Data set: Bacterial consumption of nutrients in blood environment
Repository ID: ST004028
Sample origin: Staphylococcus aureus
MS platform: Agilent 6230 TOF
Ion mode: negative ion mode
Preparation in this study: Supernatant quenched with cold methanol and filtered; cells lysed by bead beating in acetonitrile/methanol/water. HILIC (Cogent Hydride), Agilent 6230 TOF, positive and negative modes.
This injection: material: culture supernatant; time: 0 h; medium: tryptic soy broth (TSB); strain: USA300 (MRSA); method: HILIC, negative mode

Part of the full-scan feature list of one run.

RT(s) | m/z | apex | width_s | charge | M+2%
1146 | 63.986 | 9.6e3 | 197 | - | -
1147 | 90.133 | 1.3e4 | 11 | - | -
1148 | 1021.643 | 8.9e3 | 18 | - | -
1148 | 1022.788 | 7.0e3 | 21 | - | -
1150 | 222.874 | 6.9e3 | 26 | - | -
1151 | 111.870 | 1.0e4 | 17 | - | -
1152 | 209.933 | 1.4e4 | 12 | - | -
1153 | 209.972 | 2.3e4 | 12 | - | -
1155 | 1037.992 | 7.4e3 | 9 | - | -
1156 | 192.940 | 8.7e3 | 125 | - | -
1156 | 237.953 | 8.5e3 | 21 | - | -
1160 | 90.134 | 1.3e4 | 29 | - | -
1160 | 1021.615 | 9.6e3 | 11 | - | -
1163 | 111.865 | 1.0e4 | 11 | - | -
1170 | 296.903 | 8.7e3 | 41 | - | -
1172 | 240.950 | 6.6e3 | 7 | - | -
1177 | 239.829 | 7.0e3 | 49 | - | -
1179 | 1021.622 | 9.5e3 | 9 | - | -
1190 | 241.825 | 6.6e3 | 106 | - | -
1193 | 280.830 | 6.7e3 | 62 | - | -
1196 | 211.931 | 6.7e3 | 144 | - | -
1198 | 240.954 | 7.3e3 | 22 | - | -
1199 | 222.874 | 6.6e3 | 14 | - | -
1203 | 111.869 | 9.7e3 | 6 | - | -
1206 | 197.026 | 7.5e3 | 70 | - | -
1208 | 209.933 | 1.5e4 | 20 | - | -
1209 | 154.888 | 9.1e3 | 63 | - | -
1213 | 209.971 | 2.4e4 | 20 | - | -
1217 | 296.905 | 8.0e3 | 22 | - | -
1219 | 237.953 | 8.0e3 | 91 | - | -
1220 | 240.950 | 6.6e3 | 7 | - | -
1221 | 1038.005 | 8.9e3 | 23 | - | -
1226 | 240.954 | 7.3e3 | 8 | - | -
1227 | 1021.625 | 9.6e3 | 15 | - | -
1229 | 209.967 | 2.5e4 | 16 | - | -
1232 | 236.960 | 1.4e4 | 375 | - | -
1235 | 209.972 | 2.6e4 | 14 | - | -
1235 | 296.901 | 9.4e3 | 24 | - | -
1235 | 222.874 | 6.4e3 | 84 | - | -
1236 | 1037.993 | 8.3e3 | 21 | - | -
1242 | 111.865 | 1.0e4 | 8 | - | -
1242 | 240.953 | 7.0e3 | 7 | - | -
1242 | 211.931 | 6.7e3 | 73 | - | -
1243 | 90.130 | 1.2e4 | 9 | - | -
1243 | 239.831 | 6.4e3 | 46 | - | -
1246 | 1022.795 | 7.7e3 | 17 | - | -
1247 | 357.006 | 9.0e3 | 94 | - | -
1250 | 240.954 | 7.3e3 | 9 | - | -
1250 | 272.954 | 6.4e3 | 98 | - | -
1252 | 164.918 | 7.2e3 | 9 | - | -
1254 | 63.986 | 9.2e3 | 172 | - | -
1258 | 111.867 | 1.0e4 | 11 | - | -
1268 | 90.137 | 1.2e4 | 19 | - | -
1270 | 348.928 | 6.7e3 | 121 | - | -
1271 | 366.917 | 7.3e3 | 49 | - | -
1271 | 280.830 | 6.6e3 | 76 | - | -
1272 | 1021.634 | 9.3e3 | 11 | - | -
1275 | 1035.817 | 7.3e3 | 14 | - | -
1276 | 237.952 | 7.6e3 | 15 | - | -
1277 | 90.140 | 1.3e4 | 12 | - | -
1278 | 1038.001 | 8.0e3 | 41 | - | -
1278 | 1022.793 | 6.6e3 | 10 | - | -
1280 | 192.940 | 9.9e3 | 194 | - | -
1282 | 103.973 | 6.4e3 | 185 | - | -
1285 | 240.953 | 7.4e3 | 54 | - | -
1287 | 348.928 | 7.4e3 | 40 | - | -
1288 | 237.954 | 8.3e3 | 13 | - | -
1288 | 1037.994 | 7.8e3 | 26 | - | -
1289 | 209.933 | 1.7e4 | 23 | - | -
1289 | 266.804 | 7.7e3 | 431 | - | -
1289 | 239.830 | 7.2e3 | 96 | - | -
1292 | 209.972 | 2.5e4 | 23 | - | -
1297 | 222.871 | 6.4e3 | 9 | - | -
1301 | 296.902 | 8.0e3 | 7 | - | -
1302 | 90.134 | 1.3e4 | 9 | - | -
1303 | 111.862 | 1.1e4 | 6 | - | -
1304 | 1035.819 | 7.3e3 | 13 | - | -
1310 | 222.874 | 6.6e3 | 17 | - | -
1311 | 197.026 | 6.9e3 | 160 | - | -
1314 | 296.903 | 9.1e3 | 51 | - | -
1318 | 111.869 | 1.0e4 | 11 | - | -
1319 | 90.137 | 1.2e4 | 12 | - | -
1322 | 209.972 | 2.6e4 | 27 | - | -
1322 | 164.919 | 7.7e3 | 22 | - | -
1323 | 209.967 | 2.5e4 | 40 | - | -
1328 | 357.005 | 8.9e3 | 86 | - | -
1330 | 1022.791 | 7.1e3 | 10 | - | -
1331 | 154.886 | 1.0e4 | 113 | - | -
1335 | 209.971 | 2.4e4 | 17 | - | -
1335 | 154.889 | 9.0e3 | 11 | - | -
1338 | 209.934 | 1.5e4 | 17 | - | -
1338 | 1022.791 | 7.4e3 | 11 | - | -
1339 | 1037.996 | 8.4e3 | 41 | - | -
1344 | 154.885 | 9.2e3 | 10 | - | -
1350 | 90.133 | 1.3e4 | 22 | - | -
1351 | 111.867 | 1.0e4 | 7 | - | -
1355 | 240.952 | 7.2e3 | 37 | - | -
1359 | 172.860 | 9.5e3 | 53 | - | -
1362 | 212.842 | 6.6e3 | 83 | - | -
1363 | 1038.006 | 6.5e3 | 9 | - | -
